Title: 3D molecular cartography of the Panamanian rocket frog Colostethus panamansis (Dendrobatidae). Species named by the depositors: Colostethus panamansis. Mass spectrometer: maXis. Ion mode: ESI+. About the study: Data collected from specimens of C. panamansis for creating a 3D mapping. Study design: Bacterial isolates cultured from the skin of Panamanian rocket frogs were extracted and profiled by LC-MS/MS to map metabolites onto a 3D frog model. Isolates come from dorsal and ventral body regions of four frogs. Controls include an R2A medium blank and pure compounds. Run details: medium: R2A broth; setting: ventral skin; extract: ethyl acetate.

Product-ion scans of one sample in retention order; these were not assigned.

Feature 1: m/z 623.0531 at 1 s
	331.953(12)
	393.970(25)
	413.976(16)
	415.971(13)
	455.988(18)
	475.994(22)
	477.989(35)
	540.005(100)
	541.008(11)
	558.015(33)

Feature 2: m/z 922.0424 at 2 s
	519.999(36)
	592.901(37)
	622.032(100)
	645.021(42)
	810.731(36)

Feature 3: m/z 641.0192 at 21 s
	289.958(46)
	316.907(37)
	341.909(60)
	401.849(36)
	475.990(37)
	479.976(35)
	538.018(61)
	557.702(55)
	565.874(36)
	602.028(100)

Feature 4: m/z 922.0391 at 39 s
	172.997(52)
	175.002(48)
	297.062(43)
	540.003(40)
	622.017(100)
	623.027(44)
	644.012(48)
	758.725(57)
	774.725(41)
	817.369(45)

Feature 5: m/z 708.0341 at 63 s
	540.004(25)
	562.013(10)
	582.018(27)
	602.025(100)
	603.035(17)
	670.005(14)
	688.013(22)
	690.009(28)
	691.015(10)
	706.005(12)

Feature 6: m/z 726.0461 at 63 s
	540.008(15)
	582.027(23)
	602.022(98)
	603.006(19)
	688.004(37)
	690.008(69)
	706.002(21)
	708.012(100)
	709.021(36)
	710.025(15)

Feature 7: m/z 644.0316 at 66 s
	106.950(35)
	122.923(62)
	174.936(49)
	236.903(38)
	242.922(100)
	258.901(39)
	272.943(23)
	288.919(47)
	304.895(94)
	378.899(25)

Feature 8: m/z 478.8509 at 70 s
	106.950(10)
	122.924(100)
	124.923(13)
	158.964(5)
	174.938(6)
	190.912(20)
	226.955(4)
	242.925(10)
	258.897(12)
	274.876(10)

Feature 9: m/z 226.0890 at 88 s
	119.060(27)
	122.071(36)
	123.054(22)
	134.071(100)
	135.054(9)
	135.074(9)
	136.085(24)
	147.054(22)
	164.086(10)
	180.076(62)

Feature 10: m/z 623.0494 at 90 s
	331.953(11)
	393.970(20)
	413.979(13)
	415.973(12)
	455.987(19)
	475.995(24)
	477.990(38)
	540.007(100)
	541.007(11)
	558.017(31)

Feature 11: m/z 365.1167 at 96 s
	110.070(8)
	128.071(6)
	152.056(4)
	185.040(5)
	192.050(3)
	202.077(5)
	203.053(100)
	204.055(6)
	221.059(4)
	347.094(8)

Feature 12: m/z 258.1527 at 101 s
	112.076(37)
	129.102(72)
	130.086(58)
	139.049(72)
	155.080(47)
	167.046(25)
	167.116(27)
	195.114(100)
	223.108(47)
	241.118(77)

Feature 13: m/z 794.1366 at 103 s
	116.069(24)
	127.088(3)
	173.091(100)
	174.094(7)
	622.030(58)
	623.028(7)

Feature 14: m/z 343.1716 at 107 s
	127.086(100)
	128.090(5)
	129.103(6)
	155.082(32)
	189.087(36)
	190.091(4)
	209.093(7)
	286.140(12)
	326.137(5)
	343.175(7)

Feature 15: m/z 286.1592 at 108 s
	98.060(13)
	110.067(14)
	112.089(13)
	181.059(15)
	181.096(100)
	182.100(27)
	209.091(56)
	210.095(19)
	227.102(38)
	251.110(15)

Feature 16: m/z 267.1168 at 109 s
	110.070(100)
	141.071(16)
	156.076(22)
	165.112(16)
	176.083(35)
	183.115(25)
	210.119(23)
	211.105(53)
	221.106(27)
	249.091(15)

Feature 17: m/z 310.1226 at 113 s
	114.053(53)
	134.070(61)
	160.060(54)
	161.068(61)
	180.069(53)
	208.060(62)
	226.072(68)
	246.098(100)
	274.089(100)
	292.101(82)

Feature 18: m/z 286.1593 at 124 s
	138.091(8)
	139.046(12)
	181.095(100)
	182.100(13)
	208.106(7)
	209.092(69)
	210.097(9)
	227.102(42)
	228.108(8)
	269.124(12)

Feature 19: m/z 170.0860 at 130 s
	114.966(2)
	122.054(4)
	123.071(2)
	134.061(100)
	135.060(13)
	136.058(3)
	138.049(3)
	152.070(19)
	158.018(2)

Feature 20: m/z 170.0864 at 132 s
	95.075(3)
	96.079(2)
	106.065(8)
	124.074(13)
	134.060(100)
	135.064(10)
	152.069(25)
	153.073(6)

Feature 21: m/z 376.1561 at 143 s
	115.041(15)
	125.021(29)
	129.103(17)
	133.051(100)
	159.070(12)
	164.074(13)
	179.054(35)
	209.094(14)
	245.113(16)
	262.135(12)

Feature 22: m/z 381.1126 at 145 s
	110.067(19)
	113.074(11)
	159.082(9)
	161.980(9)
	170.078(9)
	198.110(18)
	219.047(100)
	250.086(10)
	297.148(9)
	336.170(10)

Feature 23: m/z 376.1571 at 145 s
	115.040(10)
	125.022(17)
	129.105(12)
	133.050(100)
	143.033(10)
	149.060(12)
	159.078(9)
	179.054(43)
	181.096(13)
	196.093(9)

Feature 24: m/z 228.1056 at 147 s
	124.006(9)
	130.925(10)
	141.065(100)
	166.943(13)
	170.109(7)
	184.960(11)
	194.942(9)
	202.968(20)
	211.070(20)
	212.948(10)

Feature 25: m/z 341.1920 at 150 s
	110.070(11)
	147.074(18)
	155.078(13)
	173.096(12)
	175.117(15)
	209.091(21)
	227.104(36)
	244.129(100)
	245.132(25)
	295.164(11)

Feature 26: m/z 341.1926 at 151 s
	126.054(8)
	130.047(8)
	147.078(52)
	158.099(11)
	195.117(7)
	227.100(15)
	244.127(100)
	245.130(15)
	282.157(7)
	326.143(10)

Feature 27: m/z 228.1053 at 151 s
	113.075(9)
	141.066(100)
	148.936(13)
	169.062(19)
	180.921(9)
	184.955(11)
	202.969(13)
	211.073(17)
	212.073(13)
	212.949(17)

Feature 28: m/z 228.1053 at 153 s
	141.065(100)
	142.065(7)
	148.932(10)
	166.944(7)
	167.078(10)
	169.061(20)
	184.959(10)
	202.966(18)
	211.073(20)
	212.955(13)

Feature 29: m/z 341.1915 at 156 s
	98.061(8)
	112.083(5)
	116.069(9)
	130.048(15)
	147.076(48)
	158.088(5)
	215.114(4)
	227.104(17)
	244.130(100)
	245.130(13)

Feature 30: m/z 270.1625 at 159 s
	110.073(8)
	116.035(4)
	120.081(4)
	141.066(10)
	165.102(18)
	169.057(2)
	183.113(13)
	210.124(4)
	211.108(100)
	212.111(11)

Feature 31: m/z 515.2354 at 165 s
	112.051(34)
	152.023(36)
	155.048(64)
	191.035(39)
	200.051(34)
	269.119(39)
	311.149(51)
	344.160(100)
	386.176(51)
	456.171(38)

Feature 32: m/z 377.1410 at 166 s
	102.055(33)
	133.062(68)
	147.114(29)
	181.058(28)
	182.043(30)
	199.072(48)
	201.121(35)
	217.085(100)
	227.069(34)
	245.073(36)

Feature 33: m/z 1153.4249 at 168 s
	127.040(5)
	145.049(11)
	163.059(50)
	289.097(5)
	325.113(100)
	326.120(11)
	328.122(6)
	487.163(19)
	649.223(5)
	650.226(6)

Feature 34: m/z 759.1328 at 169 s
	121.063(17)
	138.092(4)
	140.071(3)
	179.096(3)
	306.145(2)
	540.006(4)
	622.032(100)
	623.035(14)
	678.010(3)
	692.222(2)

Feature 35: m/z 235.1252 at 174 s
	110.072(100)
	110.101(8)
	121.038(10)
	138.108(14)
	164.118(33)
	175.116(10)
	198.102(8)
	207.072(8)
	209.144(14)
	218.108(8)

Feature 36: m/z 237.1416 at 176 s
	106.069(7)
	110.071(100)
	111.075(9)
	138.049(6)
	164.117(27)
	165.116(8)
	166.061(11)
	209.138(11)
	217.108(5)
	235.113(6)

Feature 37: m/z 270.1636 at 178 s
	141.064(16)
	165.102(13)
	169.133(6)
	175.108(4)
	183.114(13)
	184.110(4)
	210.124(9)
	211.108(100)
	212.108(12)
	253.131(5)

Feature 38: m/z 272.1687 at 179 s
	141.063(20)
	169.139(14)
	175.114(7)
	183.117(12)
	184.116(11)
	210.122(7)
	211.108(100)
	212.109(19)
	242.942(7)
	270.153(9)

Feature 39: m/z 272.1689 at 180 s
	165.106(17)
	169.132(39)
	175.110(12)
	183.110(13)
	197.128(13)
	211.106(100)
	212.112(13)
	215.110(10)
	258.975(13)
	270.156(15)

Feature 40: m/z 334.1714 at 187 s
	102.057(11)
	105.032(7)
	114.089(13)
	128.070(7)
	148.060(12)
	149.059(17)
	155.078(9)
	159.112(100)
	160.112(10)
	187.105(10)

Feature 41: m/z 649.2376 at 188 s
	112.049(10)
	127.041(28)
	145.049(100)
	163.056(35)
	325.105(21)
	326.115(12)
	487.947(11)
	506.152(10)
	521.256(11)
	622.020(11)

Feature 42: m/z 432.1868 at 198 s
	142.082(10)
	145.061(15)
	155.077(15)
	173.055(30)
	189.087(100)
	209.125(14)
	226.159(11)
	231.095(10)
	258.155(12)
	387.195(20)

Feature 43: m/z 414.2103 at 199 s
	127.088(18)
	143.081(34)
	147.077(37)
	155.083(42)
	171.074(19)
	189.088(26)
	244.129(100)
	245.134(16)
	286.148(12)
	301.148(12)

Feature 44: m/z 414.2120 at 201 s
	141.104(15)
	143.083(27)
	155.081(38)
	171.076(35)
	189.089(18)
	227.104(35)
	244.131(100)
	245.131(17)
	301.155(31)
	339.152(13)

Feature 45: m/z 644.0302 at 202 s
	112.050(100)
	213.025(6)
	228.098(6)
	324.055(21)
	335.181(11)
	335.673(8)
	346.037(7)
	361.995(8)
	363.060(7)
	597.173(7)

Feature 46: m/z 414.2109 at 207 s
	116.072(36)
	155.086(32)
	158.093(39)
	175.117(43)
	189.084(31)
	224.978(34)
	227.103(53)
	244.129(100)
	263.944(29)
	286.147(31)

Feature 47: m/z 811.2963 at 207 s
	127.041(23)
	145.049(100)
	163.060(67)
	165.068(12)
	181.066(9)
	324.059(21)
	325.114(56)
	346.040(12)
	350.020(10)
	686.060(11)

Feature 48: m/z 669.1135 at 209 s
	112.051(24)
	113.051(7)
	145.050(13)
	235.002(26)
	325.108(10)
	346.041(38)
	477.985(8)
	540.003(10)
	622.036(100)
	623.031(16)

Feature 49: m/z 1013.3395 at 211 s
	145.048(29)
	164.061(20)
	169.061(28)
	325.059(22)
	325.112(100)
	326.108(33)
	758.224(25)
	783.931(23)
	823.538(30)
	829.879(20)

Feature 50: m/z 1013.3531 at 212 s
	145.047(91)
	156.015(27)
	163.060(100)
	325.114(83)
	326.114(29)
	355.131(28)
	391.798(28)
	452.141(25)
	518.655(25)
	687.292(29)

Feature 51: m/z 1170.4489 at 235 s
	127.037(7)
	145.050(12)
	163.064(16)
	164.066(6)
	271.078(7)
	289.094(10)
	325.113(100)
	326.114(16)
	487.170(15)
	488.173(4)

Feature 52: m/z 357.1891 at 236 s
	127.083(13)
	143.080(32)
	155.084(16)
	171.075(19)
	187.108(100)
	203.102(16)
	209.089(9)
	244.132(20)
	286.152(16)
	357.185(19)

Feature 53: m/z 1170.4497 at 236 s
	145.048(19)
	163.057(32)
	226.146(5)
	289.089(9)
	325.113(100)
	326.112(19)
	449.240(5)
	487.166(14)
	596.168(5)
	650.224(5)

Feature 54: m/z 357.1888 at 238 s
	127.088(11)
	143.080(40)
	155.079(22)
	158.096(5)
	171.076(12)
	187.109(100)
	203.106(9)
	244.130(20)
	268.129(5)
	286.155(8)

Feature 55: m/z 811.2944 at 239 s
	127.037(18)
	145.048(69)
	163.058(98)
	164.066(9)
	271.077(9)
	289.093(13)
	325.113(100)
	326.119(10)
	327.133(10)
	488.160(11)

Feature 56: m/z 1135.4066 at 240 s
	145.049(19)
	146.053(11)
	163.059(70)
	289.093(14)
	325.113(100)
	326.119(24)
	327.124(15)
	379.164(9)
	487.156(13)
	487.183(12)

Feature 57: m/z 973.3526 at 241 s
	127.040(10)
	145.049(91)
	145.102(10)
	163.056(52)
	163.119(9)
	271.080(9)
	289.093(12)
	325.111(100)
	326.119(10)
	622.023(9)

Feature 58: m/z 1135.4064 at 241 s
	127.038(10)
	145.048(19)
	163.060(26)
	245.073(5)
	263.108(5)
	325.113(100)
	487.156(5)
	669.746(5)
	767.968(6)
	893.110(5)

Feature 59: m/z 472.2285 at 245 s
	199.105(46)
	205.083(72)
	208.112(43)
	209.096(100)
	227.095(46)
	240.142(64)
	251.112(57)
	268.141(59)
	326.140(47)
	343.172(87)

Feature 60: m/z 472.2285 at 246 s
	115.084(63)
	127.090(35)
	148.064(36)
	171.080(48)
	181.095(34)
	205.082(86)
	209.088(95)
	215.118(32)
	251.115(83)
	343.170(100)

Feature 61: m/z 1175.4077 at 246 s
	127.041(13)
	145.047(14)
	163.061(38)
	164.054(11)
	289.097(14)
	325.113(100)
	326.118(38)
	327.122(15)
	487.158(16)
	803.509(9)

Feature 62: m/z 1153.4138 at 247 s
	145.048(16)
	163.059(39)
	247.083(8)
	289.092(8)
	325.112(100)
	326.115(25)
	327.117(5)
	434.161(6)
	487.165(13)
	488.187(6)

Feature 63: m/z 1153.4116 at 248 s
	145.048(23)
	163.061(25)
	289.095(8)
	324.859(6)
	325.112(100)
	326.116(18)
	418.040(5)
	487.162(16)
	488.186(5)
	749.242(5)

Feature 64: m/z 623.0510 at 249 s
	331.954(14)
	393.969(22)
	413.978(15)
	415.971(13)
	455.988(20)
	475.994(28)
	477.988(41)
	540.006(100)
	541.007(13)
	558.018(31)

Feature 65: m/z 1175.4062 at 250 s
	145.050(70)
	163.063(17)
	164.086(13)
	289.095(16)
	325.116(100)
	326.116(55)
	327.122(26)
	487.157(25)
	596.174(26)
	670.484(13)

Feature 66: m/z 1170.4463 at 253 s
	127.037(3)
	145.022(3)
	145.049(14)
	163.059(33)
	289.096(6)
	325.112(100)
	326.119(18)
	327.120(12)
	451.139(4)
	487.168(15)

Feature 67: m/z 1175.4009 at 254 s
	145.049(32)
	146.054(11)
	163.065(28)
	164.065(14)
	289.092(12)
	325.114(100)
	326.112(27)
	327.114(16)
	487.172(27)
	931.119(17)

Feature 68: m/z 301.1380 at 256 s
	110.071(100)
	111.075(14)
	136.076(32)
	166.063(15)
	199.082(9)
	228.114(53)
	229.113(13)
	258.102(8)
	273.131(24)
	284.118(15)

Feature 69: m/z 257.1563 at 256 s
	100.077(44)
	101.077(10)
	109.076(7)
	128.070(100)
	193.128(7)
	195.075(8)
	211.145(19)
	213.090(11)
	241.082(9)
	257.153(12)

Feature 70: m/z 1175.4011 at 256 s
	145.051(9)
	163.059(57)
	289.091(23)
	325.112(100)
	326.117(60)
	327.112(11)
	487.176(26)
	596.168(10)
	768.410(8)
	1172.851(12)

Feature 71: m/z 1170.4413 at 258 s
	145.049(15)
	146.053(4)
	163.058(22)
	289.089(9)
	325.114(100)
	326.120(12)
	487.164(18)
	488.167(5)
	489.172(3)
	649.230(6)

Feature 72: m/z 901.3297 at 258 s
	145.053(13)
	146.057(8)
	163.060(26)
	164.060(10)
	325.111(100)
	326.118(12)
	327.113(10)
	487.160(18)
	488.178(14)
	649.223(7)

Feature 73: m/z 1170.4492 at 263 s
	145.050(20)
	163.061(23)
	164.056(3)
	289.088(8)
	325.113(100)
	326.117(20)
	327.121(7)
	487.164(13)
	488.165(4)
	649.215(4)

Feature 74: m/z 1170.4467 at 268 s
	145.049(10)
	163.061(29)
	275.140(5)
	289.098(8)
	292.169(5)
	325.111(100)
	326.110(11)
	487.166(11)
	649.214(5)
	929.957(5)

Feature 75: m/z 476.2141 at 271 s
	127.089(8)
	142.086(11)
	187.108(100)
	215.104(15)
	226.084(7)
	227.067(38)
	228.069(8)
	244.104(10)
	275.137(8)
	292.169(8)

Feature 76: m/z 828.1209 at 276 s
	145.047(8)
	163.064(6)
	207.074(14)
	239.063(6)
	474.081(6)
	621.930(6)
	622.037(8)
	643.928(7)
	644.014(100)
	645.018(11)

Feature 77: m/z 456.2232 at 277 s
	127.085(18)
	143.078(16)
	155.084(11)
	171.080(55)
	172.079(9)
	189.089(100)
	199.068(10)
	239.079(10)
	268.130(13)
	286.138(57)

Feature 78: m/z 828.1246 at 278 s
	163.060(19)
	217.077(7)
	241.005(8)
	335.103(9)
	510.019(7)
	517.017(8)
	596.678(10)
	622.062(8)
	644.017(100)
	645.030(23)

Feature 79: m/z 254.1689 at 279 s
	97.077(9)
	98.057(11)
	122.100(5)
	125.071(14)
	166.132(5)
	167.119(65)
	168.121(12)
	194.127(46)
	195.112(100)
	196.115(19)

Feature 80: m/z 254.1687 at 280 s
	98.060(7)
	125.070(19)
	166.134(8)
	167.118(57)
	168.119(7)
	194.129(33)
	195.113(100)
	196.116(10)
	220.107(6)
	237.135(4)

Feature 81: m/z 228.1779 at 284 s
	99.090(17)
	127.085(22)
	138.128(23)
	166.945(17)
	183.148(27)
	184.954(30)
	194.941(15)
	202.966(26)
	211.144(100)
	212.150(15)

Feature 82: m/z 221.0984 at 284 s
	130.065(97)
	131.066(17)
	132.044(100)
	133.056(10)
	140.052(12)
	157.076(32)
	158.058(74)
	175.093(10)
	186.058(9)
	203.078(16)

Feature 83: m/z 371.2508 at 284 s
	118.088(35)
	125.071(8)
	185.047(6)
	185.091(84)
	186.100(6)
	186.154(5)
	194.131(24)
	195.116(30)
	198.075(7)
	254.161(100)

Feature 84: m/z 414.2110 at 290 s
	127.083(17)
	143.079(27)
	155.081(38)
	169.096(22)
	171.076(41)
	226.120(19)
	244.130(100)
	245.126(24)
	301.152(28)
	397.193(16)

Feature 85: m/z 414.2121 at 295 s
	127.085(32)
	141.103(31)
	143.079(33)
	155.083(60)
	169.097(24)
	171.076(71)
	244.129(100)
	301.148(34)
	329.192(26)
	339.165(28)

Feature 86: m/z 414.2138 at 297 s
	141.101(26)
	155.081(43)
	169.096(45)
	171.077(100)
	226.118(25)
	244.130(99)
	268.127(31)
	301.150(36)
	339.169(31)
	414.208(54)

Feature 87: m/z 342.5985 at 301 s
	130.049(100)
	158.013(12)
	176.022(19)
	204.017(25)
	222.030(32)
	269.047(13)
	287.056(24)
	297.036(15)
	315.049(79)
	333.058(34)

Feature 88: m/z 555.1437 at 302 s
	130.053(7)
	186.009(14)
	204.018(21)
	222.029(23)
	269.044(8)
	287.055(20)
	297.040(28)
	315.049(100)
	316.051(11)
	333.061(30)

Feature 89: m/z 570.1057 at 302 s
	172.977(37)
	190.987(35)
	226.003(55)
	253.995(32)
	285.016(67)
	300.001(33)
	313.011(100)
	314.019(51)
	315.013(35)
	346.010(39)

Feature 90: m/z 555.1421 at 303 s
	167.997(10)
	176.020(11)
	186.007(29)
	204.020(14)
	222.030(34)
	287.054(19)
	297.040(25)
	315.051(100)
	316.050(23)
	333.063(33)

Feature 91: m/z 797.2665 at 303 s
	152.031(100)
	153.035(5)
	170.042(12)
	281.075(95)
	282.077(9)
	283.078(2)

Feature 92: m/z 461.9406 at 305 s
	136.934(21)
	172.954(19)
	187.108(27)
	190.963(47)
	252.923(58)
	255.990(15)
	270.928(100)
	301.995(46)
	304.031(11)
	350.896(11)

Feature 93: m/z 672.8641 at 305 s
	267.886(8)
	268.895(7)
	283.949(17)
	285.899(21)
	345.851(8)
	347.849(20)
	348.852(7)
	365.863(100)
	396.924(11)
	445.823(28)

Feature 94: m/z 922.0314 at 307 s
	187.099(7)
	325.103(14)
	332.895(18)
	350.896(38)
	430.862(100)
	433.958(8)
	528.838(17)
	588.684(7)
	730.837(7)
	789.999(10)

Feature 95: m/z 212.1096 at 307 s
	97.075(8)
	98.061(11)
	98.982(6)
	125.070(100)
	126.074(19)
	136.930(6)
	140.920(8)
	192.925(7)
	194.930(8)
	195.076(18)

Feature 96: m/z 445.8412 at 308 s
	149.057(12)
	152.033(14)
	153.067(12)
	249.872(74)
	250.888(12)
	252.920(12)
	267.887(66)
	268.887(19)
	270.925(36)
	285.892(100)

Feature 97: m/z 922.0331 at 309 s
	270.928(23)
	325.106(30)
	332.882(38)
	350.895(69)
	416.858(25)
	430.862(100)
	432.864(20)
	448.874(41)
	527.234(13)
	528.864(17)

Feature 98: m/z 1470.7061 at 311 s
	98.986(7)
	196.960(69)
	294.939(83)
	392.916(100)
	490.895(97)
	588.866(66)
	686.843(45)
	784.830(10)
	882.805(17)
	980.766(9)

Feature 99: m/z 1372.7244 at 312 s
	196.962(56)
	294.938(84)
	299.068(4)
	392.915(100)
	490.893(93)
	491.915(3)
	588.868(38)
	686.846(30)
	784.815(9)
	882.806(7)

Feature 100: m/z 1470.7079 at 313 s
	196.959(94)
	294.937(91)
	392.916(100)
	490.889(75)
	588.867(57)
	686.846(40)
	784.816(31)
	882.799(13)
	980.790(9)
	1078.763(8)
